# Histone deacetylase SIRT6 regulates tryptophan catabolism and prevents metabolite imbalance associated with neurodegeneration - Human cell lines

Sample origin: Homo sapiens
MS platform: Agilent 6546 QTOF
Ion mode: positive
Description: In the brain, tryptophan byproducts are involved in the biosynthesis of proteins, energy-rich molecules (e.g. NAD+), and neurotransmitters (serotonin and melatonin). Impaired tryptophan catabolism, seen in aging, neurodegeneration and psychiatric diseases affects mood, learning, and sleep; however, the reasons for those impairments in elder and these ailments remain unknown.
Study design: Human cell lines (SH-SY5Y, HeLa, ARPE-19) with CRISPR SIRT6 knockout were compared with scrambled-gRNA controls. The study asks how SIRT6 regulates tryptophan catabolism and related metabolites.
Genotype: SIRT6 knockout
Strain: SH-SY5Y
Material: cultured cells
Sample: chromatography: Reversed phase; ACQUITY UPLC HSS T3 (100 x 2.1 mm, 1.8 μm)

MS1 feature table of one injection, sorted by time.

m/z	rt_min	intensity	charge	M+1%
863.184	8.84	1.9e4	-	-
900.801	8.84	1.7e4	-	-
900.453	8.86	4.8e4	-	-
171.101	8.86	3.5e4	-	-
941.519	8.86	3.5e4	-	-
353.047	8.86	3.0e4	-	-
862.976	8.86	2.8e4	-	-
174.185	8.88	1.0e5	-	-
900.409	8.88	3.9e4	-	-
273.167	8.88	3.1e4	-	-
900.323	8.88	3.1e4	-	-
305.154	8.88	2.3e4	-	-
942.245	8.88	2.2e4	-	-
900.279	8.88	2.2e4	1	49
987.162	8.88	2.0e4	1	76
986.115	8.90	5.4e4	-	-
941.292	8.90	5.1e4	1	45
156.042	8.90	2.8e4	-	-
318.227	8.90	2.6e4	-	-
862.893	8.90	2.3e4	-	-
991.131	8.90	2.1e4	-	-
987.495	8.90	1.7e4	1	53
952.128	8.90	1.6e4	-	-
239.089	8.92	1.4e5	-	-
450.226	8.92	7.4e4	1	25
217.105	8.92	3.1e4	-	-
987.066	8.92	1.8e4	-	-
828.619	8.92	1.8e4	-	-
987.018	8.92	1.6e4	3	102
362.253	8.92	1.6e4	-	-
274.201	8.94	6.5e4	-	-
158.961	8.94	4.6e4	-	-
941.564	8.94	3.6e4	1	40
900.584	8.94	3.6e4	-	-
862.935	8.94	2.7e4	-	-
941.655	8.94	2.1e4	2	96
952.174	8.94	2.0e4	-	-
985.875	8.94	1.9e4	-	-
900.235	8.94	1.6e4	-	-
941.382	8.96	5.1e4	1	41
941.428	8.96	4.9e4	1	50
985.971	8.96	3.3e4	3	114
241.104	8.96	3.2e4	-	-
900.715	8.96	2.4e4	-	-
862.851	8.96	2.1e4	-	-
290.141	8.99	9.2e4	-	-
986.163	8.99	5.7e4	-	-
900.628	8.99	3.5e4	1	33
987.113	8.99	2.0e4	-	-
942.107	8.99	1.7e4	-	-
873.913	8.99	1.6e4	-	-
208.190	9.01	1.1e5	-	-
243.087	9.01	1.0e5	-	-
101.096	9.01	7.6e4	-	-
215.097	9.01	7.2e4	2	23
941.337	9.01	5.3e4	1	42
986.210	9.01	5.2e4	1	43
986.067	9.01	4.8e4	-	-
900.497	9.01	4.6e4	-	-
265.069	9.01	4.2e4	-	-
986.353	9.01	3.7e4	-	-
900.367	9.01	3.5e4	-	-
57.070	9.01	2.4e4	-	-
900.758	9.01	1.8e4	-	-
986.496	9.01	1.8e4	-	-
834.892	9.01	1.8e4	-	-
986.970	9.01	1.7e4	3	139
828.539	9.01	1.6e4	-	-
513.146	9.03	1.1e5	-	-
176.070	9.03	5.2e4	-	-
986.258	9.03	4.7e4	-	-
986.019	9.03	4.7e4	-	-
941.246	9.03	4.3e4	-	-
379.069	9.03	3.7e4	-	-
941.155	9.03	2.8e4	-	-
986.402	9.03	2.4e4	-	-
986.448	9.03	2.4e4	1	58
941.063	9.03	1.6e4	-	-
941.701	9.03	1.6e4	2	122
941.474	9.05	4.9e4	1	45
900.539	9.05	4.2e4	-	-
900.671	9.05	2.8e4	-	-
901.408	9.05	1.7e4	-	-
171.101	9.07	4.6e4	-	-
211.094	9.07	2.7e4	-	-
330.227	9.07	2.4e4	-	-
941.108	9.07	2.2e4	-	-
219.138	9.07	1.9e4	-	-
863.227	9.07	1.8e4	-	-
828.458	9.07	1.7e4	-	-
257.135	9.09	7.7e4	-	-
933.779	9.11	1.4e5	1	28
570.349	9.11	6.3e4	-	-
935.167	9.11	5.3e4	1	57
992.760	9.11	2.7e4	-	-
992.821	9.11	2.0e4	-	-
933.388	9.11	1.8e4	1	81
934.330	9.11	1.7e4	3	123
840.703	9.11	1.7e4	-	-
992.994	9.11	1.6e4	-	-
933.723	9.13	1.4e5	1	24
989.940	9.13	1.3e5	1	33
933.667	9.13	1.3e5	1	17
988.411	9.13	1.3e5	1	14
989.999	9.13	1.3e5	1	41
988.942	9.13	1.1e5	-	-
933.611	9.13	1.0e5	3	94
990.058	9.13	1.0e5	1	63
990.117	9.13	9.3e4	1	79
989.001	9.13	8.8e4	-	-
934.001	9.13	8.7e4	1	87
988.352	9.13	8.4e4	1	20
991.176	9.13	8.0e4	1	32
933.556	9.13	7.5e4	3	167
990.176	9.13	7.1e4	-	-
991.236	9.13	7.1e4	1	48
934.057	9.13	7.0e4	-	-
989.060	9.13	6.9e4	-	-
884.686	9.13	6.8e4	1	31
935.055	9.13	6.7e4	1	44
934.944	9.13	6.7e4	1	36
884.633	9.13	6.5e4	1	23
884.738	9.13	6.5e4	1	37
934.888	9.13	6.1e4	1	32
991.294	9.13	5.9e4	1	24
884.791	9.13	5.8e4	1	45
991.351	9.13	5.7e4	1	60
990.235	9.13	5.6e4	-	-
935.110	9.13	5.5e4	1	56
988.294	9.13	5.5e4	1	39
884.580	9.13	5.2e4	-	-
884.844	9.13	4.9e4	1	52
989.118	9.13	4.8e4	-	-
933.500	9.13	4.6e4	-	-
884.527	9.13	4.4e4	-	-
991.469	9.13	4.3e4	1	91
934.112	9.13	4.3e4	-	-
934.169	9.13	4.0e4	-	-
992.526	9.13	3.9e4	1	69
992.584	9.13	3.7e4	1	68
884.896	9.13	3.6e4	1	74
992.643	9.13	3.5e4	1	62
991.528	9.13	3.5e4	-	-
884.949	9.13	3.4e4	1	76
992.290	9.13	3.0e4	1	57
989.176	9.13	3.0e4	-	-
935.333	9.13	3.0e4	2	67
988.234	9.13	2.9e4	1	91
331.208	9.13	2.9e4	-	-
991.583	9.13	2.8e4	-	-
993.759	9.13	2.8e4	1	57
992.701	9.13	2.8e4	1	92
936.388	9.13	2.7e4	1	82
933.444	9.13	2.7e4	-	-
840.551	9.13	2.6e4	-	-
993.819	9.13	2.6e4	-	-
885.001	9.13	2.4e4	-	-
840.502	9.13	2.3e4	-	-
885.999	9.13	2.2e4	1	70
993.878	9.13	2.2e4	1	80
884.422	9.13	2.1e4	-	-
995.052	9.13	2.1e4	-	-
995.112	9.13	2.0e4	-	-
840.652	9.13	1.9e4	-	-
995.231	9.13	1.9e4	-	-
994.232	9.13	1.7e4	-	-
886.052	9.13	1.7e4	-	-
885.056	9.13	1.6e4	-	-
995.171	9.13	1.6e4	-	-
291.069	9.15	1.1e5	-	-
991.408	9.15	4.6e4	1	90
935.222	9.15	4.0e4	1	91
935.278	9.15	3.1e4	1	94
884.474	9.15	3.0e4	-	-
199.144	9.15	2.4e4	-	-
993.935	9.15	2.1e4	-	-
840.402	9.15	2.1e4	-	-
840.602	9.15	2.0e4	-	-
840.452	9.15	2.0e4	-	-
993.995	9.15	1.9e4	1	100
935.442	9.15	1.8e4	3	95
936.498	9.15	1.7e4	2	86
175.133	9.17	4.3e4	-	-
218.120	9.17	4.3e4	-	-
157.122	9.17	3.8e4	-	-
307.111	9.17	2.2e4	-	-
351.100	9.19	6.9e4	-	-
373.082	9.19	3.9e4	-	-
935.336	9.19	1.7e4	-	-
286.201	9.21	3.7e4	-	-
269.136	9.21	2.5e4	-	-
318.300	9.21	2.3e4	-	-
207.159	9.24	7.5e4	-	-
238.141	9.26	5.2e4	-	-
156.042	9.26	2.5e4	-	-
262.147	9.30	4.5e4	-	-
251.125	9.30	1.7e4	-	-
195.099	9.30	1.6e4	-	-
264.144	9.34	7.8e4	1	14
80.948	9.34	7.3e4	-	-
141.545	9.34	4.6e4	-	-
863.399	9.34	3.5e4	2	85
315.000	9.34	3.3e4	-	-
390.000	9.34	2.5e4	-	-
335.055	9.34	2.4e4	-	-
82.945	9.34	2.1e4	-	-
155.974	9.34	1.9e4	-	-
308.133	9.34	1.9e4	-	-
261.055	9.34	1.8e4	-	-
368.994	9.34	1.7e4	-	-
464.242	9.34	1.7e4	-	-
96.922	9.34	1.6e4	-	-
347.099	9.36	1.4e5	-	-
149.533	9.36	9.9e4	-	-
301.076	9.36	7.9e4	-	-
317.054	9.36	4.9e4	-	-
99.044	9.36	3.1e4	-	-
350.180	9.36	2.7e4	-	-
129.020	9.36	2.2e4	-	-
219.086	9.36	2.2e4	-	-
287.061	9.36	2.2e4	-	-
181.047	9.36	2.1e4	-	-
120.539	9.36	2.0e4	-	-
160.042	9.38	9.7e4	-	-
718.167	9.38	8.2e4	-	-
500.088	9.38	8.0e4	1	22
955.206	9.38	7.8e4	1	52
977.188	9.38	3.8e4	-	-
508.519	9.38	3.5e4	-	-
356.579	9.38	2.7e4	-	-
558.047	9.40	3.3e4	-	-
202.216	9.40	2.5e4	-	-
999.168	9.40	2.1e4	-	-
205.060	9.42	1.3e5	-	-
183.078	9.42	7.5e4	-	-
251.185	9.42	4.9e4	-	-
268.211	9.42	4.7e4	-	-
179.104	9.47	5.2e4	-	-
185.116	9.49	1.2e5	-	-
167.106	9.49	5.0e4	-	-
158.003	9.49	3.4e4	-	-
151.035	9.49	1.7e4	-	-
317.193	9.53	1.3e5	-	-
297.090	9.53	6.1e4	-	-
669.203	9.53	2.8e4	-	-
179.106	9.63	6.2e4	-	-
342.173	9.63	2.4e4	-	-
156.042	9.65	2.9e4	-	-
991.187	9.65	1.6e4	-	-
941.429	9.67	2.0e4	-	-
221.114	9.67	1.9e4	-	-
164.107	9.70	1.8e4	-	-
199.130	9.72	2.7e4	-	-
350.175	9.72	2.6e4	-	-
360.274	9.76	6.8e4	-	-
490.257	9.76	2.4e4	-	-
150.091	9.78	3.0e4	-	-
171.138	9.78	2.7e4	-	-
232.136	9.84	6.8e4	-	-
425.137	9.86	1.4e5	-	-
246.242	9.88	1.1e5	-	-
279.204	9.88	4.4e4	-	-
307.111	9.90	1.7e4	-	-
301.474	9.92	4.3e4	-	-
202.216	9.92	3.7e4	-	-
146.165	9.92	1.9e4	-	-
566.134	9.97	5.2e4	-	-
572.142	9.97	4.8e4	-	-
163.075	9.99	9.0e4	-	-
262.237	9.99	8.4e4	-	-
358.258	9.99	6.0e4	-	-
315.177	9.99	5.9e4	-	-
297.167	9.99	1.8e4	-	-
150.091	10.01	5.5e4	-	-
243.156	10.01	3.0e4	-	-
355.063	10.01	1.6e4	-	-
249.146	10.03	1.8e4	-	-
287.182	10.05	2.0e4	-	-
221.114	10.07	2.7e4	-	-
389.114	10.09	4.3e4	-	-
542.251	10.09	1.8e4	-	-
988.539	10.09	1.6e4	-	-
271.151	10.11	1.9e4	-	-
223.141	10.13	5.6e4	-	-
201.159	10.13	4.0e4	-	-
909.227	10.13	2.9e4	1	56
293.135	10.13	1.8e4	-	-
269.136	10.15	1.7e4	-	-
492.273	10.18	2.3e4	-	-
314.232	10.20	2.4e4	-	-
466.200	10.22	9.1e4	1	24
216.529	10.22	9.0e4	2	23
207.543	10.22	8.9e4	-	-
735.149	10.22	7.4e4	1	41
474.166	10.22	6.1e4	1	23
456.179	10.22	6.0e4	1	23
354.079	10.22	5.9e4	-	-
424.153	10.22	5.8e4	-	-
220.067	10.22	5.7e4	2	36
452.184	10.22	5.6e4	-	-
729.140	10.22	5.5e4	-	-
228.056	10.22	4.6e4	-	-
217.527	10.22	4.3e4	-	-
481.174	10.22	3.7e4	-	-
482.158	10.22	3.5e4	-	-
410.137	10.22	3.3e4	-	-
454.162	10.22	2.6e4	-	-
895.011	10.22	2.1e4	-	-
450.168	10.22	2.1e4	-	-
236.042	10.22	2.1e4	-	-
484.156	10.22	1.9e4	-	-
379.069	10.24	1.1e5	1	19
255.156	10.26	3.8e4	-	-
437.028	10.26	3.4e4	-	-
169.122	10.28	3.5e4	-	-
151.111	10.28	2.6e4	-	-
237.146	10.28	1.6e4	-	-
191.104	10.30	1.1e5	1	13
550.161	10.32	9.6e4	-	-
687.214	10.32	8.3e4	1	41
386.289	10.34	2.1e4	-	-
250.128	10.36	1.0e5	-	-
296.146	10.36	8.8e4	-	-
383.251	10.36	8.5e4	-	-
226.180	10.36	8.2e4	-	-
173.080	10.36	5.9e4	-	-
271.057	10.36	5.2e4	-	-
282.146	10.36	4.6e4	-	-
289.248	10.36	3.9e4	-	-
278.159	10.36	3.2e4	-	-
193.120	10.36	2.9e4	-	-
274.164	10.36	2.4e4	-	-
159.065	10.38	2.8e4	-	-
500.183	10.38	2.3e4	-	-
252.193	10.53	9.1e4	-	-
230.211	10.53	8.6e4	-	-
164.107	10.53	5.8e4	-	-
183.988	10.53	1.6e4	-	-
687.214	10.55	1.4e5	1	39
241.104	10.55	4.7e4	-	-
916.398	10.57	2.3e4	-	-
285.130	10.59	1.2e5	-	-
167.012	10.59	2.9e4	-	-
506.288	10.61	4.0e4	1	26
251.161	10.61	2.2e4	-	-
281.099	10.61	2.1e4	-	-
185.164	10.63	5.7e4	-	-
222.146	10.63	3.8e4	-	-
213.146	10.66	1.0e5	-	-
173.165	10.66	5.4e4	-	-
327.213	10.68	1.6e4	-	-
395.615	10.70	4.4e4	2	52
258.206	10.70	2.6e4	-	-
230.175	10.70	2.4e4	-	-
235.130	10.72	7.3e4	1	14
506.171	10.72	4.2e4	-	-
484.189	10.72	3.7e4	-	-
279.039	10.74	1.4e5	-	-
302.115	10.74	4.7e4	-	-
283.115	10.74	4.0e4	-	-
257.172	10.74	3.4e4	-	-
917.067	10.74	2.8e4	1	33
301.198	10.74	2.1e4	-	-
277.127	10.76	3.9e4	-	-
322.185	10.76	2.8e4	-	-
213.102	10.76	2.6e4	-	-
274.274	10.78	8.6e4	-	-
59.049	10.80	4.1e4	-	-
115.111	10.80	4.0e4	-	-
208.190	10.80	3.4e4	-	-
917.402	10.80	2.4e4	-	-
268.190	10.82	4.1e4	-	-
290.172	10.82	3.8e4	-	-
236.222	10.82	3.3e4	-	-
249.146	10.82	1.6e4	-	-
457.130	10.84	1.1e5	1	21
342.263	10.84	7.5e4	1	24
386.289	10.84	6.2e4	-	-
406.202	10.84	3.3e4	-	-
345.274	10.84	2.7e4	-	-
230.247	10.84	2.0e4	-	-
158.154	10.86	1.4e5	-	-
290.268	10.86	1.0e5	-	-
452.175	10.86	1.9e4	-	-
480.206	10.86	1.8e4	-	-
279.156	10.86	1.7e4	-	-
237.157	10.89	3.5e4	-	-
215.175	10.89	2.6e4	-	-
61.007	10.93	4.4e4	-	-
258.206	10.93	2.9e4	-	-
280.188	10.93	2.4e4	-	-
316.284	10.93	1.8e4	-	-
213.109	10.95	1.6e4	-	-
643.224	10.97	3.6e4	1	39
365.277	10.99	4.9e4	-	-
763.679	10.99	2.4e4	-	-
302.305	11.03	3.5e4	-	-
346.331	11.03	3.1e4	-	-
261.109	11.05	5.6e4	-	-
255.159	11.05	3.0e4	-	-
